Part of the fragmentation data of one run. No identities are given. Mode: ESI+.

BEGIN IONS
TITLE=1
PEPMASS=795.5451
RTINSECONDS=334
128.953 17
165.926 10
185.166 9
198.969 10
256.927 15
295.896 16
319.225 13
329.130 9
343.119 9
353.935 12
413.271 9
438.037 11
446.938 9
449.107 11
466.868 10
481.084 12
494.265 8
495.168 16
517.161 11
532.835 12
577.049 9
646.182 9
661.224 11
726.477 10
747.304 9
755.646 11
767.951 15
795.553 100
END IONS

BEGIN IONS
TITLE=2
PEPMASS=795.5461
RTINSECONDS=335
158.855 9
198.896 7
216.920 13
226.075 7
241.072 14
311.928 7
316.833 9
374.108 11
394.908 9
408.872 9
437.187 6
465.217 7
498.970 14
514.133 9
515.795 11
524.839 7
527.871 9
530.260 7
533.055 7
554.379 10
605.131 8
620.860 7
636.660 6
686.028 7
702.626 6
719.519 12
779.921 9
795.541 100
END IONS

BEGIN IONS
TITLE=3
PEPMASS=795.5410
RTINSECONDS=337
107.964 14
154.083 16
203.873 8
204.826 14
234.877 13
278.975 14
295.882 11
357.174 17
359.144 12
411.214 13
427.956 8
429.238 10
432.154 11
459.824 11
500.835 12
505.120 9
516.849 15
521.866 14
535.148 12
544.229 14
559.151 12
608.804 15
625.202 9
741.688 17
744.966 13
782.525 13
782.770 13
795.543 100
END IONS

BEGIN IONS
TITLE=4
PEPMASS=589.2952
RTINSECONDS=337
205.188 27
212.098 28
233.214 30
260.134 25
268.129 25
286.148 31
300.171 68
301.171 33
306.981 25
328.142 28
329.177 31
350.133 30
357.200 43
358.193 37
367.161 28
372.182 25
384.211 27
401.217 26
413.210 36
414.229 26
426.201 26
443.217 51
445.212 26
473.242 100
474.243 28
475.255 57
476.750 26
483.203 31
END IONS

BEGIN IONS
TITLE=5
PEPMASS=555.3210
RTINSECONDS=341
150.998 30
178.032 21
198.944 24
233.085 71
251.113 29
263.144 25
289.147 100
290.157 24
290.216 25
291.931 21
296.211 29
298.927 27
307.175 36
308.178 29
312.287 23
313.226 27
323.178 21
325.852 24
339.736 34
369.090 23
385.183 30
393.031 24
407.228 21
412.223 22
477.402 25
506.172 25
527.190 25
553.330 24
END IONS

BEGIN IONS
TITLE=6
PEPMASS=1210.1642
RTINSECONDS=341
100.117 26
132.982 29
177.034 19
178.032 19
205.801 22
233.086 19
233.097 16
233.106 29
289.152 100
289.214 21
290.159 24
293.211 27
307.155 23
353.085 18
472.912 21
535.199 16
680.000 18
793.868 19
810.690 18
819.719 19
843.775 20
847.549 21
853.958 23
859.895 21
905.799 17
939.617 20
990.905 18
1185.216 19
END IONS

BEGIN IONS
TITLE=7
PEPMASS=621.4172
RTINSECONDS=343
153.934 19
158.975 18
160.924 11
185.098 20
206.939 13
242.797 17
255.010 8
257.071 21
289.163 15
317.138 19
317.198 13
347.198 16
348.200 21
358.167 11
368.933 14
397.086 11
401.824 16
407.272 14
409.102 14
443.159 17
467.203 12
538.141 17
578.493 21
618.338 12
619.304 9
619.343 11
619.413 13
621.418 100
END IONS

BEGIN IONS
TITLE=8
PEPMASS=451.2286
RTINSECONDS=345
100.993 22
113.065 36
163.029 22
165.066 22
202.047 32
202.950 22
212.107 21
233.071 19
239.133 26
268.016 19
273.080 29
284.887 24
287.855 28
299.161 25
316.037 20
318.312 30
323.232 21
344.097 19
348.278 19
369.125 20
371.166 20
383.237 26
385.110 20
387.152 24
401.178 19
412.082 19
436.235 28
451.232 100
END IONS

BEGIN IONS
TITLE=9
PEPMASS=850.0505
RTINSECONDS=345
172.957 42
181.129 47
228.100 76
265.124 55
325.831 58
349.099 73
358.982 71
359.959 56
367.154 46
370.901 49
398.236 55
412.410 49
438.917 56
451.215 46
455.724 46
515.285 59
551.992 63
590.035 49
597.708 44
609.232 41
676.000 69
716.033 68
730.345 69
797.293 47
807.994 100
846.472 54
846.518 49
847.534 50
END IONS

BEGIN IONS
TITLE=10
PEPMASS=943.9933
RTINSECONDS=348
226.953 49
257.119 46
265.214 39
364.204 46
376.155 40
377.020 30
406.168 40
408.192 64
426.509 39
481.656 38
492.784 40
548.155 32
571.121 31
598.131 42
627.847 45
630.034 32
633.050 33
651.185 34
671.030 34
697.866 40
699.023 31
716.139 36
719.989 42
809.132 40
869.082 36
870.256 32
923.023 33
944.002 100
END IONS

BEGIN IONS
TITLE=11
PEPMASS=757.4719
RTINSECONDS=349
111.051 17
132.992 26
133.067 23
191.114 17
224.910 19
239.262 23
245.072 21
250.917 22
257.151 23
272.925 19
292.891 24
311.127 24
325.152 20
330.930 18
331.155 17
371.168 25
376.329 23
418.898 23
446.386 18
465.157 18
465.265 19
466.171 20
491.199 22
590.624 30
647.007 19
709.147 17
717.407 20
757.471 100
END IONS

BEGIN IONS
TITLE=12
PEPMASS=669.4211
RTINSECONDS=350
106.068 7
133.978 6
155.067 7
156.075 6
156.093 6
200.105 8
256.025 6
260.115 7
271.185 7
274.153 9
289.034 8
301.223 7
303.142 7
311.197 7
337.326 9
344.836 8
359.068 7
359.136 8
374.224 7
375.204 7
382.217 7
385.160 6
389.830 6
436.223 7
497.176 7
503.190 8
558.657 7
669.416 100
END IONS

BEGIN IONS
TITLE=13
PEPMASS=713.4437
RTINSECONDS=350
117.098 30
129.979 31
170.087 33
183.108 27
204.137 24
205.890 34
228.133 25
231.094 27
231.961 29
249.180 53
279.165 31
308.884 26
330.840 26
370.100 26
371.242 29
426.805 25
461.196 29
467.096 38
479.278 24
504.736 37
511.060 25
549.339 25
589.271 30
597.566 32
616.034 27
652.141 32
667.061 25
713.438 100
END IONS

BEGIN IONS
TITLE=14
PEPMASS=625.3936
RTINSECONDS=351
107.993 6
143.123 6
171.068 8
184.111 5
200.240 6
203.140 6
211.010 6
227.121 6
230.040 7
267.172 8
281.060 6
307.159 5
328.913 5
331.198 7
340.286 7
343.134 6
343.193 5
369.109 6
388.123 10
420.382 6
426.936 9
441.777 6
475.105 8
480.957 6
484.377 6
619.913 6
623.419 5
625.391 100
END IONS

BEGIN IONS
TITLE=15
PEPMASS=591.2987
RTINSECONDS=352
103.042 11
137.057 9
156.954 8
175.945 11
211.134 9
224.003 9
268.322 9
280.133 11
289.173 11
290.175 18
305.090 9
307.144 100
321.159 10
329.166 14
330.214 9
332.271 9
343.189 11
385.167 9
394.176 11
397.447 11
401.110 9
436.164 12
470.836 9
473.235 16
473.318 9
474.241 10
488.780 11
588.396 9
END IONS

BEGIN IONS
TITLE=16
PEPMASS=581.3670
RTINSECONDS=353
171.061 18
184.898 13
187.028 12
215.089 16
215.129 16
243.116 11
250.191 15
257.138 9
276.124 14
295.047 10
295.211 10
301.147 14
309.027 9
340.859 13
343.373 15
353.132 13
354.159 10
371.169 15
382.792 13
404.657 11
408.763 11
437.079 18
444.131 11
469.236 13
509.260 13
538.066 13
559.320 16
581.364 100
END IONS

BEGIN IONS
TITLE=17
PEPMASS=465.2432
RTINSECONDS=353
121.020 38
123.113 30
141.066 37
151.007 24
167.166 30
179.098 31
207.039 29
211.991 34
227.046 30
231.076 21
254.991 32
262.266 22
268.090 32
295.985 23
315.060 29
327.878 31
353.152 34
353.182 26
365.127 26
371.019 23
391.951 26
392.850 27
401.169 30
407.223 26
419.164 28
424.964 38
426.183 24
465.249 100
END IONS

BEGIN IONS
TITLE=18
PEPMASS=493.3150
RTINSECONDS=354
111.040 10
127.032 11
135.042 8
144.007 8
156.078 10
164.968 7
172.073 11
221.001 9
240.985 10
242.152 9
250.085 8
254.965 9
275.000 8
283.260 9
287.091 9
327.838 13
373.288 10
384.157 16
386.911 12
387.123 11
401.153 8
403.013 10
423.173 8
436.214 8
437.195 11
446.230 8
491.322 9
493.311 100
END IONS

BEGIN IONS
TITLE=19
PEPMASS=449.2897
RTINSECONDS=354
69.888 11
112.053 12
150.089 11
158.081 16
171.061 14
193.031 12
195.979 12
216.091 13
223.131 12
243.029 11
255.007 11
269.995 12
279.860 13
283.119 12
287.996 14
337.088 11
342.190 12
365.151 11
366.151 11
383.150 11
396.661 14
401.672 11
405.159 11
410.144 11
419.186 12
439.963 13
447.269 11
449.289 100
END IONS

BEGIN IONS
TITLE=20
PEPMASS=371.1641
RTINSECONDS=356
53.031 51
100.120 47
123.115 22
134.068 34
142.018 62
142.159 100
159.940 40
161.132 44
181.944 31
202.095 32
202.168 40
215.074 35
227.160 42
243.132 33
254.210 36
290.854 52
310.106 14
317.287 44
324.331 52
341.238 52
344.736 44
351.132 38
357.121 38
357.196 54
369.220 32
END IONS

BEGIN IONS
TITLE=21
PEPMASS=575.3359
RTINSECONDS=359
111.053 21
111.130 23
144.098 28
185.993 19
239.037 20
257.099 24
263.919 27
265.023 20
271.153 18
297.164 24
297.239 18
299.161 100
300.154 24
302.163 21
315.149 23
316.161 25
335.862 21
363.445 17
365.230 24
371.161 49
385.090 19
389.233 20
405.134 19
432.158 19
442.170 26
468.124 19
482.163 19
551.319 20
END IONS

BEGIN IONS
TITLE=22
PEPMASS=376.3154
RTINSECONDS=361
102.093 79
110.983 24
121.105 29
123.114 28
124.957 9
145.084 25
150.094 26
175.083 24
202.114 32
217.075 20
228.130 27
233.080 23
236.211 29
278.032 24
287.028 6
299.140 20
302.198 21
306.831 18
311.296 100
312.296 29
313.295 15
330.822 9
337.246 20
353.224 23
368.276 16
368.350 39
369.086 10
369.346 24
END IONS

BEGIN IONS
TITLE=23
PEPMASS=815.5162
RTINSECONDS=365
142.051 19
157.019 19
281.047 16
301.142 19
328.152 17
337.886 14
338.343 19
339.695 14
372.159 16
382.972 24
445.726 25
506.521 14
537.416 16
541.516 16
541.632 22
551.281 16
586.747 17
595.185 16
620.895 20
624.933 14
648.704 17
681.090 19
708.315 20
729.372 31
793.335 15
796.158 14
809.319 15
815.507 100
END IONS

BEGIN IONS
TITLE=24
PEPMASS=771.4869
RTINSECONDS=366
188.925 8
212.052 11
232.928 8
273.876 11
302.146 8
331.188 11
359.200 9
370.851 13
371.173 9
396.892 10
466.829 8
484.521 10
487.879 11
505.161 9
511.186 11
522.703 9
535.171 10
599.134 9
601.060 10
617.092 13
655.076 12
686.388 10
687.400 10
732.195 8
758.658 15
759.025 9
764.100 13
771.488 100
END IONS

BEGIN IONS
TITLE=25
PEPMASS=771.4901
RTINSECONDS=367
208.135 19
218.921 19
226.953 15
243.113 14
243.144 16
260.121 15
269.866 16
273.149 13
276.872 14
340.323 12
379.979 12
387.037 15
391.144 13
401.166 13
404.041 12
412.789 17
419.171 21
427.319 15
438.133 17
507.270 16
561.657 19
574.131 14
585.966 13
598.871 12
619.884 14
635.160 18
768.100 12
771.486 100
END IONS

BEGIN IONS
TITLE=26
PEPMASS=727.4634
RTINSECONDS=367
123.111 8
129.988 7
141.052 7
171.056 7
215.098 7
258.147 8
261.226 9
287.122 10
287.146 8
301.142 16
365.139 8
375.202 6
401.736 6
407.843 6
417.229 7
427.080 8
436.239 8
452.268 8
632.644 7
641.359 14
652.288 9
654.185 8
696.904 7
698.907 7
712.144 8
716.368 7
723.984 8
727.457 100
END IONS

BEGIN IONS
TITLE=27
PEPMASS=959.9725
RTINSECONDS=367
79.919 46
197.977 63
203.007 32
246.861 35
254.906 39
259.169 37
296.797 35
301.119 30
301.145 100
319.236 50
345.853 49
371.169 83
420.149 37
425.859 31
439.258 40
446.265 38
498.495 54
519.899 29
529.821 39
558.788 44
589.334 38
639.405 36
657.815 42
676.729 34
703.044 40
716.570 39
737.434 29
957.966 34
END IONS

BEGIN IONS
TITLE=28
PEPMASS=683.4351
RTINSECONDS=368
155.067 13
169.086 6
186.088 6
197.090 6
207.011 6
215.085 7
227.121 6
235.741 7
243.129 6
244.123 6
271.146 7
272.143 6
279.055 7
331.177 6
419.230 11
420.243 6
435.207 9
437.221 8
440.076 7
466.825 7
551.889 7
557.270 6
585.061 6
590.973 8
597.317 12
610.313 6
680.464 9
683.432 100
END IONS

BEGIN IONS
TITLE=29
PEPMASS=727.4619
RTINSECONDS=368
164.835 12
201.106 11
202.100 11
214.943 15
220.109 14
243.119 12
287.146 14
347.142 11
371.165 12
383.151 9
392.156 11
396.024 13
399.167 11
431.166 9
472.177 14
479.741 13
483.738 13
492.121 11
515.122 9
579.059 9
641.395 15
642.354 11
677.620 11
684.981 9
685.419 13
724.949 11
725.436 10
727.461 100
END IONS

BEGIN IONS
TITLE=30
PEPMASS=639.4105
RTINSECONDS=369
127.035 8
172.951 7
185.063 7
215.091 10
244.129 6
250.958 7
259.111 7
271.149 13
287.147 9
288.145 7
295.099 7
301.005 10
301.130 9
306.939 8
315.170 7
359.253 7
361.187 7
391.205 7
397.289 6
402.938 9
427.236 7
498.162 7
539.689 7
553.299 11
554.306 10
587.374 7
636.414 7
639.405 100
END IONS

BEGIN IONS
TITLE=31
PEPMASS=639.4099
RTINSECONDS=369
129.046 4
132.985 4
141.051 5
142.063 4
192.131 5
199.097 5
243.124 6
271.159 5
273.129 4
275.166 5
287.150 7
302.136 4
321.184 4
361.100 5
381.120 5
381.948 4
387.026 4
411.165 4
451.426 6
519.373 5
547.405 4
548.458 5
553.300 17
554.309 4
586.935 4
596.390 4
635.902 5
639.404 100
END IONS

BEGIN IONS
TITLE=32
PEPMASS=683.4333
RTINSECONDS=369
133.067 6
184.106 6
200.097 6
227.125 11
233.056 6
289.159 6
301.137 6
337.181 6
340.231 6
347.171 7
391.183 6
405.161 6
406.229 6
419.211 9
436.204 8
463.268 8
469.189 8
541.081 8
597.328 8
597.377 6
614.386 7
617.107 6
641.370 6
655.739 7
665.238 6
679.443 7
680.888 6
683.438 100
END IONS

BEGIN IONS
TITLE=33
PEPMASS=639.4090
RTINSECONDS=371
137.897 10
145.942 10
156.075 11
199.096 8
200.102 8
215.098 9
216.103 10
230.955 8
271.158 8
283.270 10
284.911 8
287.157 19
292.983 8
297.061 9
310.341 8
313.219 8
331.170 8
332.170 8
371.185 12
383.163 10
402.946 8
422.298 9
499.176 8
514.283 8
576.150 8
599.446 10
636.424 11
639.405 100
END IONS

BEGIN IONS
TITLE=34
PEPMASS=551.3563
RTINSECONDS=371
53.986 9
113.067 7
115.961 14
121.033 7
127.033 7
130.020 8
146.038 7
155.065 7
171.070 8
183.111 7
188.067 6
199.091 7
213.114 7
215.086 7
227.133 8
259.810 7
271.153 8
274.140 7
279.062 10
332.914 7
420.831 8
421.909 7
425.224 7
430.935 9
443.092 7
465.258 12
511.983 9
551.352 100
END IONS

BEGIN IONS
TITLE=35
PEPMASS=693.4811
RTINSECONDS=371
119.083 9
129.988 11
177.117 10
236.946 9
247.859 6
255.052 10
285.186 7
292.077 8
301.140 8
313.054 6
341.841 8
352.349 7
356.888 10
361.350 9
391.234 9
396.222 9
457.131 7
482.924 7
513.525 7
529.267 9
567.161 7
600.933 11
611.705 7
626.900 7
632.509 9
633.696 12
691.482 6
693.474 100
END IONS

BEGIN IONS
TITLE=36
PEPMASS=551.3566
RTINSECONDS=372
95.010 5
119.960 5
126.065 5
127.038 9
156.079 4
171.059 4
185.088 5
186.083 8
188.063 5
215.089 9
248.213 5
256.271 5
259.297 5
287.151 5
297.277 5
331.172 5
350.868 5
365.151 5
365.836 5
370.985 8
373.051 4
388.276 5
425.212 8
443.863 4
465.239 17
494.155 4
534.702 4
551.355 100
END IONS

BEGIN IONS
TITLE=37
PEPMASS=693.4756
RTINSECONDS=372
163.011 20
168.071 14
184.168 18
219.186 17
220.934 12
265.960 12
278.225 14
290.959 13
337.176 11
349.259 10
363.054 12
365.200 7
419.175 18
453.174 13
480.286 10
494.035 15
519.155 13
525.295 11
552.600 9
554.890 10
570.014 11
597.654 9
624.710 13
625.347 10
664.165 7
690.498 12
691.409 10
693.475 100
END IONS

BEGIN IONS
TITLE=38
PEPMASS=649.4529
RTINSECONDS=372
138.026 8
240.998 8
273.133 9
288.152 6
297.068 7
315.196 12
329.119 6
330.891 8
358.657 6
372.175 7
399.175 7
414.798 8
461.982 6
476.889 7
481.261 13
492.585 6
527.807 8
531.448 7
537.679 8
561.445 6
563.225 6
579.293 6
600.548 6
602.867 7
612.887 7
613.690 7
628.092 6
649.449 100
END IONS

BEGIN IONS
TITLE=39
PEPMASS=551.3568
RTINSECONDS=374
117.957 8
120.958 8
127.042 9
142.051 8
149.948 9
156.075 9
183.100 8
183.957 9
199.095 8
204.043 10
245.150 10
246.920 9
255.888 11
282.016 11
285.967 9
287.139 8
291.849 9
302.139 11
315.190 10
325.267 10
338.958 9
360.140 9
389.425 8
414.964 11
421.500 11
435.936 9
480.312 9
551.361 100
END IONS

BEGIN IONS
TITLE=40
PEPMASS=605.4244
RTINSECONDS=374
136.132 5
155.053 6
216.785 8
235.041 6
283.016 6
299.967 10
305.104 6
309.192 5
313.216 6
315.190 35
317.273 7
319.812 6
325.120 9
330.775 7
336.165 5
340.885 6
374.936 7
376.259 6
426.821 7
469.141 5
487.334 5
490.247 7
490.709 5
499.175 6
522.917 5
541.266 7
587.152 6
605.422 100
END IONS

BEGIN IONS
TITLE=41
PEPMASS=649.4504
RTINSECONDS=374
133.081 15
158.968 12
178.117 19
187.023 14
189.062 15
196.947 18
223.875 11
233.193 15
256.953 11
264.903 11
285.771 13
305.261 12
309.203 11
311.204 11
317.212 13
357.211 13
364.094 12
365.832 12
380.798 12
402.011 21
424.850 11
442.874 17
458.085 12
503.967 21
538.182 12
635.275 18
647.432 11
649.451 100
END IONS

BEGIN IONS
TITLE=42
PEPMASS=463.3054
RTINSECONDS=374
97.101 10
104.939 8
116.964 10
134.980 8
163.006 8
186.093 8
199.090 7
201.996 8
205.059 7
208.034 8
213.120 8
219.168 9
244.129 10
258.957 8
311.004 8
322.080 8
337.146 8
347.168 9
375.175 11
377.199 9
378.196 8
385.023 8
401.154 7
406.457 8
420.296 7
424.206 8
437.200 7
463.302 100
END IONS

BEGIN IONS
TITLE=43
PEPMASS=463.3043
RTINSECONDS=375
128.042 10
146.105 13
152.027 12
152.049 13
153.049 10
171.067 12
183.108 10
185.107 12
189.095 10
193.015 11
200.866 10
204.052 10
205.051 11
237.050 15
243.045 11
243.126 14
250.187 15
272.212 18
371.162 10
377.191 11
384.180 12
391.219 11
392.152 10
392.925 11
407.035 10
419.165 15
457.178 11
463.305 100
END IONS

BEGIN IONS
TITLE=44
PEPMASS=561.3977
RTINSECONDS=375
135.142 7
216.885 6
252.794 9
271.048 8
283.130 7
324.833 6
337.827 9
338.329 6
338.867 9
339.233 8
348.984 7
380.347 6
381.128 8
393.213 9
394.216 9
423.223 6
427.311 5
446.034 9
513.989 6
518.412 8
519.296 5
521.107 5
527.665 7
540.202 5
550.347 6
555.847 5
559.386 8
561.396 100
END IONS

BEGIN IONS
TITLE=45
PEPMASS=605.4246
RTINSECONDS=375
114.091 23
145.096 18
167.115 15
173.895 15
220.934 21
233.865 12
242.062 17
256.083 18
271.153 18
311.197 19
315.199 27
316.192 19
331.249 20
333.248 15
354.238 20
373.154 18
432.001 18
441.351 21
492.824 19
509.730 13
529.642 14
570.551 17
577.058 16
597.348 25
603.370 15
603.416 19
603.600 15
605.427 100
END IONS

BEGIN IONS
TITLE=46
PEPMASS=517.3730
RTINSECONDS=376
72.889 6
116.971 7
169.006 7
199.011 11
212.888 10
237.201 10
254.042 7
276.009 12
276.038 8
288.007 8
301.147 11
310.818 6
313.216 8
340.834 8
375.816 12
379.103 9
385.164 6
401.198 5
411.832 11
420.084 7
435.205 8
459.833 5
467.810 8
511.835 8
514.594 5
515.322 7
515.764 10
517.368 100
END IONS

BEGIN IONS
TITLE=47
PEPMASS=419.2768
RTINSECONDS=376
126.860 15
127.040 31
130.070 33
162.909 37
171.062 35
184.941 31
189.010 24
209.115 25
210.086 33
223.120 33
239.931 37
241.997 24
243.095 34
276.190 21
289.881 18
293.136 67
303.102 27
313.234 31
323.049 24
331.065 23
331.202 33
334.179 26
341.234 34
355.232 27
385.110 25
408.317 22
417.197 23
419.275 100
END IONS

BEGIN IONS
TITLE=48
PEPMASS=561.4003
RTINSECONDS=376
97.942 29
119.081 19
150.097 27
173.077 20
176.062 22
186.822 18
220.934 19
239.105 19
253.057 16
283.230 15
289.177 23
304.865 16
335.111 13
337.096 13
349.222 21
354.984 13
371.143 15
371.246 13
374.852 20
379.048 17
439.350 13
447.001 19
447.174 14
451.494 20
501.268 20
526.884 21
558.319 15
561.394 100
END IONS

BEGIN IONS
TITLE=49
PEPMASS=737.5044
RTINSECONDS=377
128.953 36
140.960 33
234.072 37
241.069 32
287.079 50
288.926 26
345.864 28
358.974 47
368.727 40
375.230 27
380.053 26
386.204 36
399.275 41
418.800 29
437.692 42
443.276 38
449.441 26
458.056 28
504.303 31
512.835 40
521.798 26
522.749 45
561.177 30
567.143 31
597.178 44
687.557 33
735.431 79
737.497 100
END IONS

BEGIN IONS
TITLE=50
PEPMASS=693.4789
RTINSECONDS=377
169.050 8
190.911 11
220.934 11
227.842 8
240.906 10
247.906 9
264.266 8
297.164 9
298.813 8
305.209 8
320.137 10
336.935 10
353.048 8
355.217 8
360.862 10
365.143 9
371.166 11
413.255 9
436.847 11
480.159 9
504.093 8
505.036 13
570.380 9
657.346 10
658.443 11
660.258 9
680.047 8
693.469 100
END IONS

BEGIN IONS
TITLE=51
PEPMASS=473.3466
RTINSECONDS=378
133.003 9
142.082 12
164.021 17
184.074 14
186.091 13
223.923 4
224.117 8
276.991 11
289.126 11
305.160 12
326.859 8
358.266 13
360.291 12
384.157 13
390.184 10
417.298 13
419.081 12
430.959 12
455.333 9
467.487 6
473.345 100
END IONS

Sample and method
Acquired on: maXis
Run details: run type: standard; dose: 10 µM; extract: methanol
Project: NIH Pharmacologically Active Library
